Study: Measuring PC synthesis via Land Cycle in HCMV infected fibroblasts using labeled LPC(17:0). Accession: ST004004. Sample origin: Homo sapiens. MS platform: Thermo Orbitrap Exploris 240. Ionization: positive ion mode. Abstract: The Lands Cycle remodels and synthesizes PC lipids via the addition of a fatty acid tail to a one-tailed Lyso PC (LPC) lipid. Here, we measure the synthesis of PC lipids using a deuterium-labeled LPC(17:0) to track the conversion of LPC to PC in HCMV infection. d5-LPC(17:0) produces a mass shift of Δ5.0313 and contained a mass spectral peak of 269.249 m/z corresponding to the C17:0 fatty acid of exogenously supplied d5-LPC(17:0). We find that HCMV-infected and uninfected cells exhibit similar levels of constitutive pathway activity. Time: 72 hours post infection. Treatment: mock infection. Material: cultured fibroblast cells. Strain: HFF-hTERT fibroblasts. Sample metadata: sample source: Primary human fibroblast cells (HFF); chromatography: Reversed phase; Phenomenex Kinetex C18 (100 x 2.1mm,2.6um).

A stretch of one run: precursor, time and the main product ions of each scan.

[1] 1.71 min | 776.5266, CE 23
mz <- c(254.8244, 312.7825, 370.7404, 424.6775, 428.6993, 482.5682, 486.6594, 544.6165, 602.5720, 709.1756)
y <- c(244, 154, 188, 106, 1000, 99, 546, 599, 257, 88)

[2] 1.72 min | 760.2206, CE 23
mz <- c(149.0450, 225.0435, 239.0953, 281.0516, 282.0509, 283.0484, 299.0615, 300.0635, 301.0596, 355.0717, 357.0703, 359.0290, 361.0259, 416.0372, 417.0368, 429.0891, 430.0882, 431.0867, 459.9763, 503.1068, 504.1055, 505.1063)
y <- c(361, 179, 212, 362, 195, 173, 1000, 504, 698, 328, 476, 459, 283, 266, 386, 471, 328, 692, 170, 170, 269, 647)

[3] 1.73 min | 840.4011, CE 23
mz <- c(96.0620, 127.9563, 222.1602, 256.8223, 432.6931, 473.4620, 546.6118, 548.6121, 704.3724, 780.4470, 782.4448, 811.9280)
y <- c(323, 344, 392, 446, 625, 385, 382, 796, 335, 688, 1000, 355)

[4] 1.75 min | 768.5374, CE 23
mz <- c(80.9479, 121.8821, 150.8401, 162.8780, 170.1276, 324.1767, 417.8459, 424.7614)
y <- c(1000, 818, 844, 806, 962, 810, 938, 865)

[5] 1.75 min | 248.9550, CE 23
mz <- c(71.0132, 108.0097, 203.1317, 230.9442, 248.9550)
y <- c(17, 15, 16, 25, 1000)

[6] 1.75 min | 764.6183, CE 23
mz <- c(202.0655, 391.3881, 539.8680, 625.4860, 717.2746)
y <- c(1000, 721, 690, 661, 596)

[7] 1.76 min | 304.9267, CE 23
mz <- c(260.9911, 272.9905, 275.0070, 276.9861, 291.0018, 304.9267)
y <- c(114, 41, 45, 84, 1000, 205)

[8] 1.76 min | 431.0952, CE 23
mz <- c(80.9478, 138.9491, 152.8256, 196.8651, 198.8627, 254.8238, 256.8209, 274.0991, 294.8828, 360.0290, 361.0265, 431.0943)
y <- c(155, 29, 28, 129, 95, 39, 81, 106, 33, 41, 104, 1000)

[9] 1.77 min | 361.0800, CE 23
mz <- c(262.9706, 276.9862, 280.9805, 294.9967, 318.9427, 329.2138, 336.9536)
y <- c(184, 1000, 75, 143, 370, 92, 189)

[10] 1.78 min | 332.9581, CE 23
mz <- c(57.0245, 65.0789, 78.9871, 110.9619, 146.0358, 276.9864, 291.0016, 294.9983, 305.0180, 309.0127, 318.9417, 332.9580)
y <- c(6, 6, 7, 7, 8, 105, 188, 8, 21, 14, 99, 1000)

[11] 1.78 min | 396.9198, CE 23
mz <- c(330.8121, 364.8920, 378.9075, 382.9043, 396.9195)
y <- c(61, 85, 73, 770, 1000)

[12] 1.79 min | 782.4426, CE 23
mz <- c(196.8656, 198.8626, 254.8238, 256.8203, 258.8186, 312.7828, 314.7791, 316.7769, 372.7376, 374.7354, 428.6992, 430.6965, 432.6933, 434.6908, 488.6548, 490.6523, 546.6137, 548.6102, 550.6074, 606.5692, 608.5654, 666.5253)
y <- c(96, 88, 180, 322, 116, 93, 219, 109, 289, 308, 171, 829, 1000, 338, 460, 806, 290, 842, 488, 376, 292, 134)

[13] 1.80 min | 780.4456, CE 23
mz <- c(82.9451, 196.8655, 254.8238, 256.8209, 312.7831, 314.7795, 316.7766, 370.7417, 372.7380, 374.7357, 428.6992, 430.6965, 432.6935, 486.6619, 488.6548, 490.6518, 544.6162, 546.6136, 548.6103, 604.5751, 606.5690, 664.5286)
y <- c(44, 95, 203, 258, 123, 180, 57, 150, 310, 121, 310, 1000, 470, 146, 708, 471, 40, 528, 578, 223, 351, 100)

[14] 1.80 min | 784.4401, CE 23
mz <- c(198.8623, 254.8242, 256.8210, 258.8179, 314.7802, 316.7771, 372.7379, 374.7354, 376.7326, 430.6964, 432.6934, 434.6903, 436.6885, 488.6574, 490.6515, 548.6106, 550.6075, 552.6041, 606.5680, 608.5663, 610.5634, 666.5243)
y <- c(136, 121, 285, 250, 128, 168, 203, 316, 117, 486, 1000, 672, 107, 161, 595, 369, 765, 275, 138, 355, 183, 82)

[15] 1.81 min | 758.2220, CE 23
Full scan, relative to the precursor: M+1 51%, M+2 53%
mz <- c(149.0449, 167.0558, 221.0846, 225.0437, 239.0955, 281.0512, 295.1044, 299.0616, 313.1122, 341.0192, 355.0690, 359.0286, 369.1209, 386.3225, 415.0362, 429.0883, 503.1065, 693.8484)
y <- c(134, 70, 160, 92, 122, 383, 83, 1000, 63, 135, 367, 336, 60, 51, 466, 588, 547, 48)

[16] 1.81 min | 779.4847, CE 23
mz <- c(165.1503, 196.8651, 254.8240, 256.8203, 314.7798, 316.8285, 372.7385, 428.7003, 430.6976, 432.6941, 488.6562, 490.6537, 546.6135, 548.6111, 606.5708)
y <- c(183, 194, 324, 201, 256, 185, 353, 318, 1000, 601, 655, 517, 513, 590, 249)

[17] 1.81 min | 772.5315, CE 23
mz <- c(85.9689, 101.9694, 221.0846, 239.0954, 260.1515, 309.1548, 316.1295, 381.1057, 400.8161, 418.1798, 534.6950)
y <- c(644, 701, 1000, 746, 753, 642, 568, 598, 705, 646, 623)

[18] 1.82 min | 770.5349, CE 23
mz <- c(151.0360, 176.2174, 196.0856, 232.0110, 267.9582, 358.8834, 705.4984, 740.4794)
y <- c(775, 1000, 750, 817, 700, 663, 804, 776)

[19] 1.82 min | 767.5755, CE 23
mz <- c(119.9676, 129.9107, 214.9803, 236.0957, 586.9379, 687.3062, 715.3616)
y <- c(777, 667, 749, 826, 852, 1000, 710)

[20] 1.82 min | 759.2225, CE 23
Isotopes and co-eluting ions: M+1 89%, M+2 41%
mz <- c(149.0451, 167.0558, 185.8682, 221.0849, 226.8953, 239.0952, 240.0962, 281.0520, 282.0515, 299.0621, 300.0630, 355.0709, 356.0716, 359.0289, 360.0296, 415.0375, 416.0385, 429.0892, 430.0901, 503.1071, 504.1085, 726.8757)
y <- c(169, 169, 98, 149, 94, 193, 104, 359, 203, 1000, 353, 291, 248, 249, 198, 257, 475, 376, 331, 248, 465, 98)

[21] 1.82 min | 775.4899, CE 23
mz <- c(102.0968, 234.2246, 347.9827, 486.6572, 544.6193, 654.2864)
y <- c(663, 686, 650, 1000, 684, 624)

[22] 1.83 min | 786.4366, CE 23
mz <- c(82.9451, 200.8601, 256.8214, 258.8188, 314.7805, 316.7772, 355.8504, 374.7357, 376.7322, 430.6973, 432.6941, 434.6900, 436.6889, 490.6548, 548.6123, 550.6077, 552.6040, 554.6029, 608.5656, 610.5639, 612.5648, 668.5227)
y <- c(85, 101, 175, 280, 117, 167, 85, 222, 222, 166, 795, 1000, 383, 404, 184, 628, 570, 152, 102, 410, 101, 137)

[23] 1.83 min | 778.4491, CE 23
mz <- c(82.9451, 180.9461, 193.1888, 196.8653, 217.8207, 254.8237, 256.8208, 312.7830, 314.7812, 370.7417, 372.7383, 426.6774, 428.6994, 430.6961, 486.6599, 488.6555, 542.5939, 544.6185, 546.6140, 602.5783, 604.5701, 662.5314)
y <- c(77, 68, 68, 119, 66, 451, 149, 242, 76, 336, 246, 124, 820, 1000, 591, 968, 70, 409, 911, 145, 413, 171)

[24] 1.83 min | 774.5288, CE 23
mz <- c(132.1776, 184.1618, 236.8662, 312.0434, 318.7782, 357.8557, 419.6516, 424.6780, 426.6761, 512.2377, 524.0859, 767.2684)
y <- c(460, 458, 537, 520, 439, 475, 512, 1000, 558, 617, 458, 528)

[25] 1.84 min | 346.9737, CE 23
mz <- c(262.9708, 276.9861, 291.0017, 305.0173, 309.0124, 316.9630, 323.0279, 332.9569, 346.9736)
y <- c(20, 37, 376, 417, 57, 13, 35, 94, 1000)

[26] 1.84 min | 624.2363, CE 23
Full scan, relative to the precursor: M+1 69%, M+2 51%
mz <- c(79.9581, 120.9075, 160.8728, 231.7334, 239.0941, 431.4559, 490.9527)
y <- c(914, 704, 760, 797, 1000, 758, 828)

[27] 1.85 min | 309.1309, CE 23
mz <- c(63.9836, 80.9479, 140.1067, 174.0583, 177.1018, 263.1212, 276.9869, 290.9109, 294.9065, 309.1292)
y <- c(12, 41, 20, 150, 28, 29, 15, 53, 13, 1000)

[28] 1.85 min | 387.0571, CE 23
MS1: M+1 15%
mz <- c(88.8966, 105.0701, 179.1414, 355.0706, 387.0571)
y <- c(47, 66, 49, 58, 1000)

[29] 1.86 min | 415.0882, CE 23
mz <- c(83.0419, 96.8533, 213.8870, 219.0088, 220.2201, 415.0880)
y <- c(48, 39, 35, 34, 35, 1000)

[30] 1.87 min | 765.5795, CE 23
mz <- c(80.9479, 153.1428, 182.0307, 466.8368, 491.5997)
y <- c(960, 759, 722, 1000, 877)

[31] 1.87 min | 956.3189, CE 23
mz <- c(131.0616, 186.9512, 203.0850, 254.8245, 279.8495, 430.6967, 432.6943, 485.4165, 488.6539, 490.6508, 546.6147, 548.6116, 604.5681, 606.5694, 664.5283, 666.5278, 739.2643, 780.4445, 782.4424, 801.8651, 870.6368)
y <- c(197, 206, 1000, 251, 261, 573, 368, 233, 357, 358, 627, 914, 234, 823, 916, 415, 223, 294, 309, 212, 216)

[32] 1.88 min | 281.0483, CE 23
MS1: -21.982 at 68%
mz <- c(55.0180, 61.0596, 90.0556, 232.8436, 263.2349, 274.7255, 281.0509)
y <- c(362, 314, 463, 318, 390, 329, 1000)

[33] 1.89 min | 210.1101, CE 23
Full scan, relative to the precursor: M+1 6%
mz <- c(48.0094, 50.9077, 55.0280, 55.0528, 106.0489, 106.1042, 136.0835, 186.1466, 210.1100)
y <- c(5, 6, 6, 7, 6, 7, 11, 5, 1000)

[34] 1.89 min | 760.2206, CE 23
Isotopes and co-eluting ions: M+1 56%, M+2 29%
mz <- c(80.9479, 281.0512, 282.0529, 299.0612, 300.0630, 301.0597, 311.0846, 355.0695, 357.0676, 359.0299, 361.0255, 415.0377, 416.0373, 417.0341, 429.0879, 430.0883, 431.0875, 503.1069, 504.1078, 505.1057, 730.9095, 760.2241)
y <- c(241, 508, 256, 1000, 503, 520, 200, 351, 274, 294, 325, 230, 279, 286, 429, 283, 831, 359, 237, 897, 187, 195)

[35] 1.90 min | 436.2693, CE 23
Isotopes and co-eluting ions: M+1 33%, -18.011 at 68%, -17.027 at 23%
mz <- c(81.1021, 170.1647, 314.0781, 347.9586, 356.6683)
y <- c(999, 832, 1000, 904, 893)

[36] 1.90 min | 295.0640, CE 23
mz <- c(145.0045, 182.7861, 262.9699, 277.2150, 295.0640)
y <- c(250, 163, 189, 194, 1000)

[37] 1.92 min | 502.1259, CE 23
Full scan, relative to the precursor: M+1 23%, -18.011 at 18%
mz <- c(55.0487, 56.0771, 59.0493, 117.0910, 159.1906, 194.9358, 434.3712, 470.9011, 484.9159)
y <- c(314, 358, 357, 431, 340, 367, 348, 1000, 463)

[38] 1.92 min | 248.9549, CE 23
mz <- c(196.9713, 234.9396, 248.9548)
y <- c(17, 21, 1000)

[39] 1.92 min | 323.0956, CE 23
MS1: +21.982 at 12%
mz <- c(62.9922, 71.9632, 97.0468, 141.1473, 154.1228, 167.0612, 290.9109, 304.9267, 305.2229, 308.9218, 323.0950)
y <- c(68, 56, 51, 67, 147, 58, 376, 820, 104, 205, 1000)

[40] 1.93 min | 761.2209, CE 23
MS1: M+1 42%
mz <- c(80.9480, 104.0217, 118.9894, 132.9698, 268.8668, 289.3218, 299.0619, 300.0633, 301.0588, 357.0661, 358.0674, 361.0281, 417.0364, 431.0892, 436.4106, 504.1074, 505.1066, 506.1078, 738.8873)
y <- c(896, 550, 548, 494, 545, 521, 1000, 771, 915, 837, 488, 594, 606, 848, 531, 692, 819, 563, 573)

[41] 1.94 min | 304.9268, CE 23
mz <- c(260.9909, 272.9907, 275.0068, 276.9859, 291.0017, 304.9267)
y <- c(116, 53, 46, 84, 1000, 170)

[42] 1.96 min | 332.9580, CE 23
mz <- c(75.0653, 77.9775, 86.0904, 194.2121, 275.0076, 276.9861, 289.2451, 291.0019, 295.3298, 303.0379, 305.0169, 309.0113, 318.9429, 332.9581)
y <- c(8, 8, 8, 8, 38, 91, 8, 181, 8, 12, 72, 17, 62, 1000)

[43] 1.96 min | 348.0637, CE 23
mz <- c(70.0581, 148.9694, 185.9972, 291.0022, 292.0019, 292.9037, 305.0185, 306.0182, 310.0133, 333.9597, 344.1878, 348.0653)
y <- c(97, 119, 90, 165, 1000, 95, 170, 936, 114, 143, 98, 126)

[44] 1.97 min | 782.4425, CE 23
mz <- c(196.8656, 198.8625, 200.9481, 254.8239, 256.8208, 258.8182, 314.7800, 361.3808, 372.7390, 374.7370, 428.6992, 430.6970, 432.6928, 434.6914, 488.6561, 490.6524, 492.6510, 546.6145, 548.6105, 550.6061, 606.5714, 608.5662)
y <- c(133, 96, 87, 176, 268, 100, 125, 93, 256, 114, 130, 592, 1000, 279, 383, 671, 255, 367, 671, 437, 311, 173)

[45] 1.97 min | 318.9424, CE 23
mz <- c(275.0067, 276.9857, 287.0070, 291.0019, 305.0174, 318.9424)
y <- c(161, 40, 47, 44, 1000, 511)

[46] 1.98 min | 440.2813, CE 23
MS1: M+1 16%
mz <- c(105.1447, 308.9164, 311.1296, 356.7737, 408.9353, 425.9511, 426.9485, 440.2832)
y <- c(38, 35, 1000, 35, 37, 607, 289, 75)

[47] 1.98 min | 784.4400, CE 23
mz <- c(96.9131, 202.8524, 212.0143, 254.0904, 254.8235, 256.8215, 294.9874, 314.7785, 372.7380, 374.7359, 376.7323, 414.2450, 430.6969, 432.6938, 434.6900, 490.6534, 546.6130, 548.6102, 550.6083, 552.6075, 608.5664, 610.5638)
y <- c(133, 134, 133, 133, 154, 333, 127, 160, 272, 366, 189, 133, 401, 1000, 784, 470, 143, 378, 813, 315, 278, 203)

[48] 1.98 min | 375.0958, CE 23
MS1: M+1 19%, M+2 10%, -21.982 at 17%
mz <- c(85.9124, 101.0333, 174.9986, 184.9282, 198.8618, 276.9867, 291.0018, 294.9975, 309.0132, 332.9574, 350.9695, 361.0064, 361.8451, 375.0962)
y <- c(30, 31, 37, 34, 40, 262, 1000, 37, 55, 177, 46, 33, 37, 57)

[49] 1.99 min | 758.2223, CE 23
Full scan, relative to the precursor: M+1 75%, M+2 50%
mz <- c(80.9479, 149.0449, 167.0557, 221.0850, 225.0433, 239.0951, 281.0509, 295.1034, 299.0616, 341.0184, 355.0700, 359.0284, 403.3333, 415.0360, 429.0888, 489.0523, 503.1073, 532.5864, 758.2219)
y <- c(89, 151, 43, 131, 87, 187, 392, 105, 1000, 170, 439, 375, 46, 370, 726, 46, 640, 38, 87)

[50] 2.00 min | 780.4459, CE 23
mz <- c(82.9449, 256.8216, 279.2165, 312.7831, 372.7397, 428.6990, 430.6974, 432.6939, 449.8714, 488.6570, 490.6512, 544.6187, 546.6146, 548.6111, 604.5682, 606.5704)
y <- c(179, 238, 151, 163, 191, 370, 1000, 616, 156, 846, 445, 217, 761, 764, 161, 356)

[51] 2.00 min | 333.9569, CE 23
mz <- c(83.1194, 277.9868, 292.0011, 295.9953, 306.0187, 319.9422, 333.9581)
y <- c(31, 58, 161, 34, 55, 116, 1000)

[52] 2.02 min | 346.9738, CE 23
mz <- c(272.9915, 276.9861, 291.0018, 305.0175, 309.0125, 323.0284, 332.9576, 346.9736)
y <- c(42, 46, 642, 743, 86, 45, 82, 1000)

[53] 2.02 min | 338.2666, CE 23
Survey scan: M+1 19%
mz <- c(75.1016, 155.1451, 305.9268, 315.3320, 319.9420, 320.9389, 323.9375, 338.2667)
y <- c(14, 14, 46, 15, 70, 26, 21, 1000)

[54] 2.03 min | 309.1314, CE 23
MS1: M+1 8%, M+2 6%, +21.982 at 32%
mz <- c(55.9643, 80.9478, 82.0051, 121.1034, 152.0844, 152.8769, 174.0585, 206.8539, 244.1449, 263.1208, 276.9858, 290.9111, 294.9052, 309.1301)
y <- c(15, 70, 13, 16, 13, 14, 62, 16, 14, 22, 27, 32, 19, 1000)

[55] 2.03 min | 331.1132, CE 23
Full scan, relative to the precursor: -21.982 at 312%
mz <- c(51.0338, 62.9817, 112.9142, 143.0767, 253.1315, 316.9980, 331.1128)
y <- c(40, 292, 42, 36, 56, 44, 1000)

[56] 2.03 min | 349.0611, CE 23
mz <- c(62.9818, 126.9892, 129.1155, 139.1141, 153.9961, 158.0765, 189.0496, 195.2108, 206.2448, 211.9238, 233.0396, 289.1020, 289.1222, 292.9991, 307.0154, 308.1140, 310.6909, 334.9564, 347.2537)
y <- c(167, 130, 140, 151, 126, 140, 1000, 139, 132, 122, 356, 521, 142, 792, 823, 483, 126, 211, 154)

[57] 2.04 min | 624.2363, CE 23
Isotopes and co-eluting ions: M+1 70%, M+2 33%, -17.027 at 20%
mz <- c(131.8217, 166.0047, 239.0945, 240.8251, 285.3083, 295.1028, 350.4074, 370.0767)
y <- c(374, 351, 632, 394, 397, 1000, 388, 350)

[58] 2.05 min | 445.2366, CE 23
mz <- c(68.0958, 80.9475, 97.9444, 98.0885, 132.1379, 203.0854, 214.0917, 267.1672, 314.2561, 334.6859, 359.0287, 394.9807, 445.2368)
y <- c(40, 37, 37, 41, 41, 177, 40, 35, 37, 36, 118, 35, 1000)

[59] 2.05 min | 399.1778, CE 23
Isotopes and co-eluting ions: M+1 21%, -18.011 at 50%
mz <- c(74.0406, 102.9005, 152.1711, 212.1295, 227.1996, 237.0764, 300.9231, 314.7673, 384.9030, 399.1781)
y <- c(33, 37, 35, 33, 32, 35, 37, 36, 68, 1000)

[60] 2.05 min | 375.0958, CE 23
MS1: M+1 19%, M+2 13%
mz <- c(56.9382, 94.1148, 136.8921, 168.0472, 277.9859, 291.0022, 292.0022, 309.0133, 310.0107, 333.9590)
y <- c(93, 100, 109, 95, 274, 310, 1000, 119, 168, 132)

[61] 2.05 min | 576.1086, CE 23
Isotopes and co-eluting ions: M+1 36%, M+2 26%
mz <- c(103.1413, 131.0343, 297.2612, 379.8439, 386.0123, 562.8940)
y <- c(470, 469, 434, 452, 417, 1000)

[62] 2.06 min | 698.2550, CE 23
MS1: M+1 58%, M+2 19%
mz <- c(158.0230, 221.0845, 225.0419, 239.0949, 276.9363, 286.0156, 295.1033, 299.0623, 369.1222, 456.7216, 459.9875)
y <- c(348, 357, 326, 1000, 291, 288, 885, 358, 857, 338, 400)

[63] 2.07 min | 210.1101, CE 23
mz <- c(69.1005, 71.0895, 76.9360, 136.0840, 142.1556, 210.1101)
y <- c(28, 26, 24, 34, 31, 1000)
